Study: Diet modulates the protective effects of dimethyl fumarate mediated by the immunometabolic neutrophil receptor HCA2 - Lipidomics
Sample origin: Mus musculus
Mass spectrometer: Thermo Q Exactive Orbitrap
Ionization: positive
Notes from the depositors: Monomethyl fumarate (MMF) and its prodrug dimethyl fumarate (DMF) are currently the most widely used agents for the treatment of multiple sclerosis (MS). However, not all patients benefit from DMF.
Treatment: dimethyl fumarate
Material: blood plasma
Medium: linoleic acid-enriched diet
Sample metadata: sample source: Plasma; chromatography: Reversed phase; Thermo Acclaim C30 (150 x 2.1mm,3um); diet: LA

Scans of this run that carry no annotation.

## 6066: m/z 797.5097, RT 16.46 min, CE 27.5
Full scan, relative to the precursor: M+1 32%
strong (>30%): 91.952 184.074
medium (5-30%): 72.894 86.097 97.968 106.971 185.924

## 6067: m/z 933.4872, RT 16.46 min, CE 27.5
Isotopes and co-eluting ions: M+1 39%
strong (>30%): 90.977 91.954 158.965 226.952
medium (5-30%): 154.998 178.822 256.135 329.020 429.074 468.365 589.236 748.033 897.054

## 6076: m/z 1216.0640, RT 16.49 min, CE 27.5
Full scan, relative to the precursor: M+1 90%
strong (>30%): 577.521 661.540
medium (5-30%): 91.950 439.379 461.362
weak (<5%): 95.086 411.347 467.409

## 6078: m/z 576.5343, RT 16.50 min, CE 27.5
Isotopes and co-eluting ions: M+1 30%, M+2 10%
strong (>30%): 91.949 130.990 149.060 183.863 292.300 420.693

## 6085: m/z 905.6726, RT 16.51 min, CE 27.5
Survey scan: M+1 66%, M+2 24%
strong (>30%): 184.074 654.620 778.614
medium (5-30%): 86.097 91.949 91.955 146.982 360.261 415.039 603.518 837.681 878.585

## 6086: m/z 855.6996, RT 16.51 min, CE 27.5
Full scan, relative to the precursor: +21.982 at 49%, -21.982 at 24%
strong (>30%): 184.074
medium (5-30%): 91.954 185.078 454.081
weak (<5%): 87.933

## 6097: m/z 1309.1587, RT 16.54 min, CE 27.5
strong (>30%): 670.613
medium (5-30%): 661.540

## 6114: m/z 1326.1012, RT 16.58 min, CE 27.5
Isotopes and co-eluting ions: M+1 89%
strong (>30%): 661.539 687.555
medium (5-30%): 91.953 383.316 405.298 439.380 461.360 465.395 487.376 543.438
weak (<5%): 411.346 433.330 521.457

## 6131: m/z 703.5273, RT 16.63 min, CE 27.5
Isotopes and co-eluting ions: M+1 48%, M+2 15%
strong (>30%): 67.026 89.892 91.950 184.074 292.144 405.735 662.539
medium (5-30%): 59.056

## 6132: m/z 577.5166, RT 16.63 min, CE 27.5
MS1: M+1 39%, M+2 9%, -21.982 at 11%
strong (>30%): 577.518
medium (5-30%): 91.953 241.205 427.390
weak (<5%): 76.998 80.032 97.102 166.101 448.764 533.271 570.130

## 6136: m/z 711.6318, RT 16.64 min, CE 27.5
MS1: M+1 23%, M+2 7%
strong (>30%): 69.072 91.950 91.955 140.126 413.357 486.288

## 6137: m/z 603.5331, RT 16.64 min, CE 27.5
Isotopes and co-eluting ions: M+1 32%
strong (>30%): 81.070 91.951 95.086 341.755 390.427 577.579 603.531
medium (5-30%): 52.980

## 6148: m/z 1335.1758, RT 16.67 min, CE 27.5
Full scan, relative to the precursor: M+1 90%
strong (>30%): 644.597 670.613 713.571
medium (5-30%): 411.345 541.423 687.556
weak (<5%): 359.016 428.115 433.327 478.829 491.410 513.394 654.617

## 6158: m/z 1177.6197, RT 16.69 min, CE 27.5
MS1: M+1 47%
strong (>30%): 654.617 778.609 837.689
medium (5-30%): 86.097 91.948 91.953 146.983 221.781 241.128 863.494

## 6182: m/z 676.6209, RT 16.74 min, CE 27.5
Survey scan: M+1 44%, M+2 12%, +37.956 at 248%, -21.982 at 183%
strong (>30%): 676.624
medium (5-30%): 91.953
weak (<5%): 184.074 188.012 252.235 500.215

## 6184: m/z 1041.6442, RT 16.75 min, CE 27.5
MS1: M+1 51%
strong (>30%): 654.618 778.611 837.684
medium (5-30%): 86.097 91.949 91.954 146.982 778.473
weak (<5%): 321.933 328.384 654.512 657.774 664.224 729.110 736.062

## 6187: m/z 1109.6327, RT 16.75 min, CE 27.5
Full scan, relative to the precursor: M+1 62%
strong (>30%): 654.620 778.613 837.684
medium (5-30%): 86.097 91.953 146.983 224.949 616.813 758.307 778.496 1024.274

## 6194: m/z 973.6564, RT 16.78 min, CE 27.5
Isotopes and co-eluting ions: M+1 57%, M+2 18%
strong (>30%): 654.618 778.611
medium (5-30%): 86.097 91.950 146.982 837.683

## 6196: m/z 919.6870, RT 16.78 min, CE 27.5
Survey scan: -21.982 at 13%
strong (>30%): 184.074 654.618 778.610
medium (5-30%): 86.097 91.951 146.982 185.077 474.963 609.618 656.783 837.675
weak (<5%): 303.818

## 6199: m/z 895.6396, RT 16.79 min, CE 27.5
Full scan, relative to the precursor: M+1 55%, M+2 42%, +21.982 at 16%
strong (>30%): 654.617 778.612
medium (5-30%): 86.097 91.948 91.954 107.890 141.159 146.982 184.074 238.735 406.875 444.002 648.486 658.259 744.825 837.680
weak (<5%): 63.069 91.896

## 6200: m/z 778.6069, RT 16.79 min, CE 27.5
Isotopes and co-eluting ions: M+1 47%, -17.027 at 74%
strong (>30%): 146.982 654.618
medium (5-30%): 70.949 91.949 91.955 149.033 184.074 260.084 274.999 398.671 468.433 715.753 778.610

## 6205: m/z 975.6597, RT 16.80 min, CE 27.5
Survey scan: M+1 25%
strong (>30%): 91.951 655.620 656.624 780.616
medium (5-30%): 86.097 99.087 163.169 191.884 192.987 335.796 357.192 468.414 492.272 507.483 531.710 545.511 654.615 836.147 839.698

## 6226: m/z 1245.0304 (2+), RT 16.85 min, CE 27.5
strong (>30%): 654.618 778.611 779.613 837.686
medium (5-30%): 655.622 838.692
weak (<5%): 325.907 780.622 839.697 1489.065

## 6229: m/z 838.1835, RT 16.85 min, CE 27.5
strong (>30%): 86.097 146.982 654.618 778.610
medium (5-30%): 91.950 655.622 779.614
weak (<5%): 614.622

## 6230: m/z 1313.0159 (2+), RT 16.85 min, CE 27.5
strong (>30%): 654.620 778.611 779.617 837.684
medium (5-30%): 655.625 838.692 2073.136

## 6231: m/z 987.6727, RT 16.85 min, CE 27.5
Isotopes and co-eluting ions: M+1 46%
strong (>30%): 91.950 184.074 654.619 778.613
medium (5-30%): 86.097 91.956 146.982 230.816 305.781 313.130 612.908 978.872

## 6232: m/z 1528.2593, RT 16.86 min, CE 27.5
strong (>30%): 654.618 778.607
medium (5-30%): 108.909 117.416 127.483 153.622 321.974 350.363 1428.384

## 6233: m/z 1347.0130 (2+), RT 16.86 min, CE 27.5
strong (>30%): 654.623 655.623 778.610 779.618 837.681 838.694
medium (5-30%): 216.267 264.150 402.043 869.662

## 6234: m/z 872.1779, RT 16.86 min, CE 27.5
strong (>30%): 184.074
medium (5-30%): 91.948 91.954 183.873 185.077 191.117 267.247 531.187 615.547

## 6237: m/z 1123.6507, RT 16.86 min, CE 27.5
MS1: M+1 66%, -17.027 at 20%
strong (>30%): 91.949 91.955 654.618 778.612 837.677
medium (5-30%): 86.096 90.058 112.104 146.981 196.169 213.956 255.102 411.444 443.439 464.755 680.761 694.466 893.975

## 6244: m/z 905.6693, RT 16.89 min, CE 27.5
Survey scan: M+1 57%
strong (>30%): 654.618 778.611
medium (5-30%): 86.097 146.982 184.074 837.683
weak (<5%): 632.637

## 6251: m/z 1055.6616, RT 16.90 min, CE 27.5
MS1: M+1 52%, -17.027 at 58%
strong (>30%): 91.949 91.954 654.621 778.601 834.676 837.681
medium (5-30%): 94.871 103.101 994.326

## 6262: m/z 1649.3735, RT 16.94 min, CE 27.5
strong (>30%): 654.618 778.611 835.688 837.685
medium (5-30%): 146.982 834.681 836.691

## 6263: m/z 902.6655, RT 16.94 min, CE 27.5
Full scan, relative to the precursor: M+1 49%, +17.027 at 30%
strong (>30%): 834.684
medium (5-30%): 81.029 81.033 91.949 91.955 184.074

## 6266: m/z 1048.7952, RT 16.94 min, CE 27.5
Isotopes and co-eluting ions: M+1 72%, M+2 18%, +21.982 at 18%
strong (>30%): 184.074
medium (5-30%): 86.097 91.949 91.956
weak (<5%): 100.118 134.039 191.788

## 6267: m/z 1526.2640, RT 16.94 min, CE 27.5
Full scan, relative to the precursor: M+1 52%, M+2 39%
strong (>30%): 834.680 835.683
medium (5-30%): 110.644 112.025 117.511 144.959 164.705 214.676 242.737 258.516 583.646 635.433 789.508 918.865 950.069

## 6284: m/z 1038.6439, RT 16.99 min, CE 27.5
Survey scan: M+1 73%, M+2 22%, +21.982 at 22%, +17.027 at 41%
strong (>30%): 834.684
medium (5-30%): 91.954 131.134 184.075 405.804

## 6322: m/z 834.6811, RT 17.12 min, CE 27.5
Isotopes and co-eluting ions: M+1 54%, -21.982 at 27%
strong (>30%): 834.682
medium (5-30%): 184.074
weak (<5%): 91.951 286.348 361.952

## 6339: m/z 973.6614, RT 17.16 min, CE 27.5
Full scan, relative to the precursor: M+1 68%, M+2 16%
strong (>30%): 91.951 146.982 654.621 778.605
medium (5-30%): 76.030 86.097 90.860 225.852 409.801 515.306

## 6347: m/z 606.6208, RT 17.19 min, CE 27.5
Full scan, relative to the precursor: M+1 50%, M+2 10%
strong (>30%): 91.950 340.359 606.621
medium (5-30%): 95.086 104.856 266.285 284.295
